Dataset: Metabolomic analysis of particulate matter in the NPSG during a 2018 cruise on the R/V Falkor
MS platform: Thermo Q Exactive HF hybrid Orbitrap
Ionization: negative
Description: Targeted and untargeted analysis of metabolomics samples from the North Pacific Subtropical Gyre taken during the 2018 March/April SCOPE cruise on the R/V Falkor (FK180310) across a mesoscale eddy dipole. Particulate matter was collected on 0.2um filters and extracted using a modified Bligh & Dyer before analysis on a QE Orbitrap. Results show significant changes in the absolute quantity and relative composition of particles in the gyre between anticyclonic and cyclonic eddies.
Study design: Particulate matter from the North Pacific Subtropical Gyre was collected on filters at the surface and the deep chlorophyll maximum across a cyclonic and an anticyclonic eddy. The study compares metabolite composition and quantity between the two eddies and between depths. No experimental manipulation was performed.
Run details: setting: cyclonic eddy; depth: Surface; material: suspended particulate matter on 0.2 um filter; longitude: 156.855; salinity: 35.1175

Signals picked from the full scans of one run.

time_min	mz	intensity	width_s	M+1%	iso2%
14.40	100.039	1.4e5	5	-	-
14.40	61.005	1.3e5	6	-	-
14.43	101.023	1.3e5	51	-	-
14.47	61.027	2.7e5	20	-	-
14.47	227.301	1.6e5	34	-	-
14.48	60.968	2.0e5	8	-	-
14.48	289.130	1.0e5	15	-	-
14.48	214.080	7.3e4	8	-	-
14.50	60.869	4.9e5	6	-	-
14.50	61.010	1.4e5	9	-	-
14.50	156.942	1.4e5	36	-	-
14.51	78.918	1.8e5	44	-	-
14.51	84.008	1.6e5	75	-	-
14.51	219.087	1.0e5	14	-	-
14.51	94.004	9.6e4	6	-	-
14.51	113.034	9.2e4	11	-	-
14.53	93.008	2.0e5	19	-	-
14.53	317.161	7.6e4	8	-	-
14.54	216.089	1.2e5	48	-	-
14.54	234.923	9.3e4	9	-	-
14.56	117.018	1.6e5	44	-	-
14.56	92.959	1.1e5	44	-	-
14.56	96.008	9.4e4	16	-	-
14.56	146.035	9.4e4	7	-	-
14.57	115.075	3.3e5	62	-	-
14.59	60.967	4.9e5	15	-	-
14.59	100.039	1.1e5	50	-	-
14.59	60.978	1.1e5	19	-	-
14.59	243.124	1.1e5	18	-	-
14.59	150.030	9.4e4	12	-	-
14.61	259.119	2.0e5	13	-	-
14.62	60.869	5.3e5	5	-	-
14.62	61.017	5.0e5	20	-	-
14.62	143.070	1.1e5	23	-	-
14.62	97.065	1.1e5	20	-	-
14.64	61.002	4.5e5	5	-	-
14.64	149.994	1.0e5	9	-	-
14.65	89.013	1.1e5	8	-	-
14.65	216.896	9.9e4	11	-	-
14.65	200.094	9.3e4	7	-	-
14.65	171.102	8.3e4	7	-	-
14.68	339.904	2.4e5	33	-	-
14.68	157.015	9.2e4	12	-	-
14.70	60.869	5.6e5	7	-	-
14.71	134.035	5.2e5	15	-	-
14.71	150.066	4.8e5	11	-	-
14.71	65.997	4.7e5	12	-	-
14.71	82.040	4.5e5	14	-	-
14.71	110.035	4.4e5	4	-	-
14.71	107.024	4.3e5	11	-	-
14.71	123.055	4.2e5	15	-	-
14.71	171.067	4.2e5	19	-	-
14.71	86.024	3.8e5	24	-	-
14.71	159.067	3.7e5	10	-	-
14.71	124.051	3.6e5	5	-	-
14.71	108.019	3.5e5	7	-	-
14.71	162.066	2.8e5	12	-	-
14.71	189.078	2.4e5	30	-	-
14.71	187.062	2.3e5	19	-	-
14.71	137.035	2.3e5	18	-	-
14.71	99.019	2.2e5	17	-	-
14.71	198.078	1.9e5	20	-	-
14.71	96.056	1.7e5	18	-	-
14.71	123.019	1.2e5	6	-	-
14.71	165.077	1.0e5	13	-	-
14.71	191.975	7.6e4	20	-	-
14.73	95.024	3.9e5	14	-	-
14.74	228.089	7.4e4	5	-	-
14.76	144.056	1.7e5	32	-	-
14.76	146.035	1.4e5	23	-	-
14.76	94.913	1.3e5	24	-	-
14.76	96.911	1.1e5	4	-	-
14.78	120.056	5.2e5	15	-	-
14.78	131.035	4.9e5	13	-	-
14.78	121.051	4.5e5	17	-	-
14.78	87.008	3.0e5	108	-	-
14.78	289.130	1.3e5	49	-	-
14.78	119.024	1.1e5	12	-	-
14.78	100.003	7.4e4	7	-	-
14.79	60.870	4.7e5	5	-	-
14.79	91.021	2.4e5	26	-	-
14.79	103.003	8.2e4	12	-	-
14.81	175.062	3.2e5	16	-	-
14.81	138.066	2.9e5	18	-	-
14.81	61.027	2.4e5	27	-	-
14.81	114.019	1.9e5	12	-	-
14.81	172.062	1.9e5	21	-	-
14.81	173.082	1.7e5	24	-	-
14.81	89.023	1.5e5	25	-	-
14.81	166.061	1.3e5	7	-	-
14.84	186.078	3.0e5	11	-	-
14.84	183.067	1.0e5	7	-	-
14.84	190.073	1.0e5	10	-	-
14.84	191.056	8.9e4	19	-	-
14.85	149.994	9.8e4	10	-	-
14.87	61.011	1.2e5	10	-	-
14.87	171.138	1.1e5	18	-	-
14.88	60.975	1.5e5	23	-	-
14.88	96.008	1.4e5	21	-	-
14.88	178.062	1.0e5	11	-	-
14.88	94.029	1.0e5	9	-	-
14.88	213.073	9.5e4	8	-	-
14.88	134.960	7.2e4	8	-	-
14.90	180.957	3.4e5	4	-	-
14.91	346.872	1.6e5	60	-	-
14.93	60.869	5.6e5	5	-	-
14.93	143.070	1.5e5	6	-	-
14.93	213.149	1.2e5	57	-	-
14.95	161.045	1.1e5	18	-	-
14.96	98.966	3.0e5	18	-	-
14.96	171.102	8.6e4	7	-	-
14.96	187.097	8.1e4	36	-	-
14.98	60.869	4.3e5	6	-	-
14.98	227.301	1.5e5	15	-	-
15.01	61.010	1.8e5	23	-	-
15.02	252.921	1.1e5	14	-	-
15.02	192.972	9.1e4	7	-	-
15.04	118.040	4.6e5	6	-	-
15.04	130.040	4.5e5	4	-	-
15.04	171.067	4.3e5	6	-	-
15.04	122.035	4.3e5	5	-	-
15.04	133.051	3.1e5	6	-	-
15.04	90.009	3.0e5	9	-	-
15.04	160.051	2.0e5	6	-	-
15.04	227.305	1.9e5	68	-	-
15.04	201.077	1.7e5	20	-	-
15.04	164.046	1.5e5	20	-	-
15.07	61.017	5.4e5	10	-	-
15.07	61.005	1.4e5	9	-	-
15.07	129.091	1.2e5	90	-	-
15.08	61.998	1.5e5	8	-	-
15.10	213.073	1.1e5	6	-	-
15.10	256.947	9.6e4	6	-	-
15.10	138.937	8.8e4	9	-	-
15.11	60.978	1.6e5	37	-	-
15.11	61.010	1.3e5	18	-	-
15.11	134.071	1.1e5	11	-	-
15.11	191.975	7.3e4	5	-	-
15.11	174.974	6.8e4	11	-	-
15.15	61.027	2.6e5	8	-	-
15.15	187.097	8.3e4	6	-	-
15.16	85.028	1.5e5	69	-	-
15.16	216.089	1.1e5	16	-	-
15.18	143.070	1.3e5	10	-	-
15.19	203.093	1.3e5	18	-	-
15.19	206.952	1.2e5	9	-	-
15.21	98.966	2.8e5	7	-	-
15.21	137.035	1.3e5	13	-	-
15.22	97.040	1.3e5	10	-	-
15.22	61.037	1.1e5	11	-	-
15.22	119.024	9.2e4	12	-	-
15.22	191.056	6.9e4	8	-	-
15.24	61.009	1.6e5	18	-	-
15.24	160.051	1.2e5	11	-	-
15.24	108.056	6.2e4	6	-	-
15.25	60.869	4.0e5	11	-	-
15.25	61.027	2.6e5	18	-	-
15.25	108.019	1.7e5	15	-	-
15.27	144.056	2.0e5	7	-	-
15.27	90.009	1.8e5	15	-	-
15.27	146.035	1.6e5	12	-	-
15.27	202.073	1.4e5	31	-	-
15.27	172.062	1.1e5	13	-	-
15.27	120.019	7.6e4	8	-	-
15.30	133.040	1.2e5	10	-	-
15.30	171.139	8.0e4	6	-	-
15.30	150.030	7.2e4	11	-	-
15.31	256.947	8.9e4	7	-	-
15.33	201.077	1.4e5	19	-	-
15.35	138.937	8.3e4	6	-	-
15.36	84.008	1.2e5	30	-	-
15.36	348.869	9.7e4	14	-	-
15.38	98.966	2.6e5	9	-	-
15.39	277.129	1.9e5	28	-	-
15.39	97.065	1.1e5	22	-	-
15.41	60.967	3.4e5	7	-	-
15.41	192.972	1.2e5	12	-	-
15.41	92.959	1.1e5	10	-	-
15.42	117.018	1.3e5	51	-	-
15.44	191.975	9.4e4	14	-	-
15.44	243.124	8.0e4	12	-	-
15.45	219.087	1.1e5	9	-	-
15.47	61.009	1.6e5	19	-	-
15.48	215.092	1.8e5	180	-	-
15.48	60.974	1.6e5	19	-	-
15.48	89.023	1.3e5	31	-	-
15.51	60.869	5.6e5	10	-	-
15.51	61.009	1.5e5	22	-	-
15.51	166.054	1.4e5	70	-	-
15.51	155.999	9.3e4	6	-	-
15.53	130.040	4.3e5	6	-	-
15.53	187.062	1.3e5	18	-	-
15.53	89.013	1.0e5	4	-	-
15.53	113.035	8.6e4	7	-	-
15.55	80.916	2.1e5	72	-	-
15.55	171.138	1.1e5	7	-	-
15.55	87.019	8.2e4	8	-	-
15.56	157.015	1.3e5	34	-	-
15.58	137.035	1.3e5	6	-	-
15.58	61.006	1.1e5	14	-	-
15.58	60.979	1.1e5	7	-	-
15.59	238.949	1.0e5	20	-	-
15.61	61.036	2.1e5	42	-	-
15.61	60.974	1.8e5	46	-	-
15.61	143.070	1.1e5	18	-	-
15.62	219.087	9.1e4	9	-	-
15.65	289.130	1.1e5	6	-	-
15.65	137.940	1.0e5	18	-	-
15.65	96.911	9.6e4	12	-	-
15.68	96.008	9.8e4	14	-	-
15.68	216.089	9.4e4	6	-	-
15.68	166.061	9.2e4	6	-	-
15.70	114.935	2.6e5	9	-	-
15.70	61.027	2.5e5	43	-	-
15.70	138.019	7.8e4	10	-	-
15.71	61.017	1.7e5	7	-	-
15.71	192.972	1.3e5	13	-	-
15.71	198.956	1.1e5	25	-	-
15.73	209.009	1.7e5	10	-	-
15.73	165.019	1.3e5	17	-	-
15.73	89.023	1.2e5	55	-	-
15.76	60.974	1.1e5	8	-	-
15.76	152.917	8.4e4	13	-	-
15.78	122.035	3.6e5	25	-	-
15.78	172.062	1.6e5	21	-	-
15.78	150.030	1.1e5	6	-	-
15.78	89.013	1.0e5	10	-	-
15.78	97.065	8.6e4	10	-	-
15.79	80.011	2.0e5	9	-	-
15.82	194.905	1.8e5	36	-	-
15.82	140.045	8.5e4	11	-	-
15.84	60.870	4.9e5	7	-	-
15.85	114.935	2.5e5	12	-	-
15.85	157.015	1.3e5	29	-	-
15.88	99.925	1.1e5	15	-	-
15.90	60.870	5.4e5	10	-	-
15.90	172.062	1.6e5	12	-	-
15.92	98.966	2.9e5	14	-	-
15.92	90.009	2.2e5	19	-	-
15.92	121.028	1.7e5	6	-	-
15.92	94.913	1.4e5	30	-	-
15.92	192.972	1.3e5	14	-	-
15.92	60.978	1.2e5	14	-	-
15.92	187.097	8.2e4	10	-	-
15.93	124.051	5.7e5	4	-	-
15.93	95.024	5.6e5	4	-	-
15.93	110.035	5.2e5	4	-	-
15.93	121.051	5.1e5	15	-	-
15.93	131.035	5.1e5	15	-	-
15.93	86.024	4.9e5	16	-	-
15.93	118.040	4.9e5	8	-	-
15.93	82.040	4.6e5	14	-	-
15.93	138.066	4.6e5	4	-	-
15.93	108.019	4.4e5	4	-	-
15.93	123.055	4.4e5	15	-	-
15.93	125.035	4.2e5	4	-	-
15.93	111.055	4.1e5	4	-	-
15.93	150.066	4.1e5	27	-	-
15.93	171.067	3.7e5	14	-	-
15.93	133.051	3.5e5	8	-	-
15.93	93.008	3.4e5	6	-	-
15.93	97.040	3.4e5	17	-	-
15.93	175.062	3.4e5	16	-	-
15.93	121.040	3.3e5	12	-	-
15.93	147.067	3.3e5	13	-	-
15.93	99.019	3.2e5	6	-	-
15.93	177.077	3.0e5	11	-	-
15.93	149.046	3.0e5	11	-	-
15.93	111.019	2.9e5	17	-	-
15.93	94.004	2.7e5	7	-	-
15.93	161.046	2.7e5	11	-	-
15.93	67.029	2.6e5	7	-	-
15.93	152.046	2.6e5	6	-	-
15.93	186.078	2.5e5	14	-	-
15.93	144.056	2.5e5	17	-	-
15.93	166.061	2.2e5	7	-	-
15.93	137.035	2.1e5	16	-	-
15.93	108.056	2.0e5	12	-	-
15.93	116.024	1.9e5	11	-	-
15.93	202.073	1.9e5	8	-	-
15.93	160.051	1.9e5	19	-	-
15.93	190.073	1.9e5	12	-	-
15.93	160.062	1.7e5	11	-	-
15.93	84.008	1.7e5	18	-	-
15.93	191.057	1.7e5	12	-	-
15.93	123.019	1.6e5	22	-	-
15.93	100.039	1.6e5	33	-	-
15.93	133.040	1.5e5	33	-	-
15.93	61.009	1.5e5	49	-	-
15.93	164.046	1.5e5	12	-	-
15.93	216.089	1.5e5	12	-	-
15.93	135.030	1.4e5	11	-	-
15.93	146.035	1.4e5	12	-	-
15.93	94.029	1.2e5	12	-	-
15.93	138.030	1.2e5	18	-	-
15.93	228.089	9.8e4	5	-	-
15.93	112.039	9.4e4	11	-	-
15.93	96.976	8.0e4	9	-	-
15.95	184.062	1.1e5	9	-	-
15.95	194.930	1.0e5	25	-	-
15.95	171.138	9.7e4	18	-	-
15.96	206.952	1.4e5	50	-	-
15.96	191.975	1.4e5	28	-	-
15.96	89.013	1.1e5	10	-	-
15.99	96.056	1.3e5	12	-	-
15.99	117.928	1.1e5	29	-	-
15.99	219.087	8.4e4	14	-	-
15.99	272.924	8.3e4	11	-	-
16.01	289.129	1.2e5	17	-	-
16.01	108.038	1.1e5	12	-	-
16.02	146.071	1.8e5	35	-	-
16.02	150.030	1.4e5	11	-	-
16.04	119.024	1.8e5	11	-	-
16.05	105.045	5.2e5	14	-	-
16.05	157.051	3.5e5	15	-	-
16.05	173.082	1.9e5	25	-	-
16.05	113.035	1.8e5	23	-	-
16.05	96.008	1.5e5	16	-	-
16.05	135.055	1.2e5	10	-	-
16.05	158.007	9.5e4	13	-	-
16.07	60.957	2.7e5	39	-	-
16.08	98.966	2.9e5	19	-	-
16.08	103.039	7.9e4	6	-	-
16.10	112.936	1.4e5	18	-	-
16.12	238.949	1.3e5	36	-	-
16.12	64.000	1.1e5	8	-	-
16.13	61.036	1.9e5	37	-	-
16.13	227.302	1.9e5	49	-	-
16.13	339.904	1.8e5	61	-	-
16.16	87.044	2.3e5	148	-	-
16.16	227.306	1.9e5	50	-	-
16.16	119.024	1.3e5	12	-	-
16.16	137.940	9.7e4	15	-	-
16.18	61.017	3.9e5	14	-	-
16.19	61.003	2.8e5	9	-	-
16.19	166.054	1.2e5	6	-	-
16.21	61.027	2.4e5	16	-	-
16.21	348.870	1.4e5	23	-	-
16.21	346.872	1.2e5	26	-	-
16.21	94.029	1.0e5	7	-	-
16.22	143.070	1.2e5	20	-	-
16.24	129.091	1.4e5	80	-	-
16.24	171.138	8.8e4	11	-	-
16.28	173.082	1.6e5	10	-	-
16.28	117.018	1.2e5	17	-	-
16.30	97.065	1.2e5	18	-	-
16.30	243.124	9.9e4	12	-	-
16.32	60.974	1.9e5	30	-	-
16.32	172.062	1.3e5	11	-	-
16.32	191.093	7.9e4	11	-	-
16.33	84.008	1.2e5	18	-	-
16.33	87.019	7.4e4	6	-	-
16.35	213.073	1.1e5	20	-	-
16.35	157.015	9.4e4	8	-	-
16.36	60.957	2.5e5	17	-	-
16.36	80.011	1.1e5	13	-	-
16.39	114.935	2.4e5	30	-	-
16.41	118.941	9.3e4	6	-	-
16.41	147.029	8.4e4	8	-	-
16.42	150.066	4.8e5	8	-	-
16.42	159.067	3.7e5	12	-	-
16.42	65.997	3.4e5	23	-	-
16.42	175.062	3.2e5	6	-	-
16.42	96.056	1.5e5	8	-	-
16.42	135.055	1.3e5	16	-	-
16.42	145.097	1.2e5	19	-	-
16.42	216.089	1.2e5	6	-	-
16.42	143.070	1.2e5	7	-	-
16.42	96.911	1.1e5	20	-	-
16.42	174.067	1.1e5	5	-	-
16.42	94.029	9.3e4	5	-	-
16.44	95.979	9.2e4	5	-	-
16.45	289.129	9.4e4	9	-	-
16.47	166.054	1.1e5	14	-	-
16.49	61.010	1.7e5	9	-	-
16.49	231.088	8.3e4	6	-	-
16.49	185.046	8.3e4	6	-	-
16.49	191.056	8.0e4	6	-	-
16.50	123.901	2.7e5	143	-	-
16.50	249.970	1.3e5	66	-	-
16.52	85.028	1.3e5	15	-	-
16.52	134.960	9.6e4	18	-	-
16.56	61.017	5.2e5	5	-	-
16.56	60.957	2.2e5	8	-	-
16.56	157.015	1.1e5	10	-	-
16.58	155.071	1.0e5	13	-	-
16.58	92.959	1.0e5	6	-	-
16.59	66.009	4.5e5	7	-	-
16.59	84.008	1.6e5	50	-	-
16.59	69.008	1.5e5	5	-	-
16.59	60.979	1.4e5	26	-	-
16.59	80.011	1.2e5	10	-	-
16.62	95.979	1.2e5	15	-	-
16.62	213.149	1.1e5	6	-	-
16.64	68.013	5.7e5	7	-	-
16.64	82.029	5.6e5	7	-	-
16.64	163.062	5.4e5	11	-	-
16.64	136.051	5.1e5	6	-	-
16.64	134.035	4.8e5	6	-	-
16.64	118.040	4.2e5	11	-	-
